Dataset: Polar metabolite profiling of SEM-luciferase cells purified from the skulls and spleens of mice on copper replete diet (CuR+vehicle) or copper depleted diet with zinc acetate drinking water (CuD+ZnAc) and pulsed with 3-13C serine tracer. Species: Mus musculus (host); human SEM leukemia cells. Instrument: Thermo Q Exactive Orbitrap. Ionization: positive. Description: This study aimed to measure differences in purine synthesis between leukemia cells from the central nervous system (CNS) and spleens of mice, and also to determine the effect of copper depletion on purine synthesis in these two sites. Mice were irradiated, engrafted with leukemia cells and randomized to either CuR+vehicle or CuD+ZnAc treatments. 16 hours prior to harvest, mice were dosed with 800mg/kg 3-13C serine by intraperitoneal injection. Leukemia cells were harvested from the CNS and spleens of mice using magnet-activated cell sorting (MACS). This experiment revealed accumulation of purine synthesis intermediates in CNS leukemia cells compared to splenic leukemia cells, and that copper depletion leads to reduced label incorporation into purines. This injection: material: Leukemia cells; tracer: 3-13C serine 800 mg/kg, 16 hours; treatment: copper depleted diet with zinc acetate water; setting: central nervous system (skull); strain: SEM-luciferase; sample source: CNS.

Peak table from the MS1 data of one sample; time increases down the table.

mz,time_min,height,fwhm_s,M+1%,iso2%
319.099,10.80,1.1e5,8,-,-
386.073,10.82,1.7e5,17,-,-
104.103,10.82,1.7e5,21,-,-
243.067,10.86,4.3e5,20,-,-
86.060,10.86,1.3e5,59,-,-
151.096,10.86,1.3e5,79,-,-
260.189,10.86,1.2e5,13,-,-
205.153,10.88,9.9e5,24,-,-
360.097,10.88,5.4e5,14,-,-
307.054,10.88,3.4e5,16,-,-
397.075,10.88,2.2e5,12,-,-
537.004,10.88,1.8e5,32,-,-
988.692,10.88,1.8e5,22,-,-
370.033,10.88,1.4e5,31,-,-
254.102,10.88,1.1e5,30,-,-
614.450,10.88,1.1e5,22,-,-
403.063,10.88,1.1e5,27,-,-
706.050,10.90,1.2e6,32,-,-
427.071,10.90,3.5e5,12,-,-
470.051,10.90,2.0e5,13,-,-
320.095,10.90,1.8e5,12,-,-
472.100,10.90,1.3e5,30,-,-
342.086,10.90,1.2e5,15,-,-
214.069,10.90,1.1e5,46,-,-
618.165,10.92,1.2e6,32,-,-
744.049,10.92,5.4e5,13,32,-
618.416,10.92,5.4e5,20,-,-
823.397,10.92,3.9e5,22,91,-
823.899,10.92,3.1e5,23,-,-
597.966,10.92,1.6e5,22,-,-
252.987,10.92,1.4e5,25,-,-
172.060,10.92,1.2e5,9,-,-
705.907,10.94,7.0e5,36,-,-
315.068,10.94,3.6e5,27,-,-
706.766,10.94,1.8e5,34,-,-
224.073,10.94,1.4e5,36,-,-
823.231,10.94,1.3e5,22,-,-
96.080,10.94,1.1e5,9,-,-
205.033,10.94,1.1e5,34,-,-
706.193,10.95,9.9e5,25,-,-
333.044,10.95,2.0e5,13,-,-
181.008,10.95,1.7e5,24,-,-
358.351,10.95,1.5e5,22,-,-
256.169,10.95,1.2e5,90,-,-
245.188,10.95,1.1e5,41,-,-
988.290,10.97,2.9e5,14,-,-
142.947,10.97,1.4e5,30,-,-
305.086,10.99,1.1e6,13,-,-
706.479,10.99,8.1e5,16,-,-
706.336,10.99,7.6e5,24,-,-
823.565,10.99,4.8e5,19,-,-
327.066,10.99,4.5e5,14,-,-
988.091,10.99,3.7e5,25,-,-
948.436,10.99,2.0e5,12,-,-
198.036,10.99,1.7e5,38,-,-
987.689,10.99,1.5e5,9,-,-
319.051,10.99,1.3e5,21,-,-
188.127,10.99,1.1e5,51,-,-
533.354,10.99,1.1e5,157,-,-
290.136,11.01,6.1e5,15,-,-
262.132,11.01,4.3e5,14,-,-
484.247,11.01,3.6e5,17,27,-
140.994,11.01,2.6e5,13,-,-
263.080,11.01,2.3e5,15,-,-
363.134,11.01,1.9e5,13,-,-
472.310,11.01,1.2e5,65,-,-
617.664,11.03,5.7e5,17,-,-
617.789,11.05,1.1e6,24,70,-
186.999,11.05,6.7e5,15,-,-
350.139,11.05,3.4e5,14,-,-
208.980,11.05,2.1e5,16,-,-
306.090,11.05,1.4e5,9,-,-
706.622,11.07,4.0e5,23,-,-
309.029,11.07,3.0e5,59,-,-
711.975,11.07,2.8e5,24,-,-
988.491,11.07,2.4e5,37,-,-
987.890,11.07,2.4e5,17,-,-
830.393,11.07,1.3e5,12,129,-
404.081,11.07,1.2e5,9,-,-
545.011,11.09,2.1e5,12,-,-
542.082,11.09,1.1e5,21,-,-
523.939,11.09,1.1e5,8,-,-
466.992,11.11,1.0e6,15,22,16
425.985,11.11,9.1e5,14,11,-
284.043,11.11,5.7e5,16,-,-
192.049,11.11,2.8e5,13,-,-
443.980,11.11,2.0e5,15,-,-
112.050,11.13,5.9e5,19,-,-
705.763,11.13,3.6e5,24,-,-
382.011,11.13,2.3e5,16,-,-
485.003,11.13,2.1e5,12,-,-
306.081,11.13,1.5e5,13,-,-
425.971,11.13,1.4e5,9,-,-
462.168,11.13,1.2e5,8,-,-
447.964,11.13,1.1e5,9,-,-
706.909,11.13,1.1e5,20,-,-
324.045,11.15,4.8e5,16,-,-
618.541,11.15,3.1e5,9,-,-
249.066,11.15,3.0e5,13,-,-
261.029,11.15,1.6e5,13,-,-
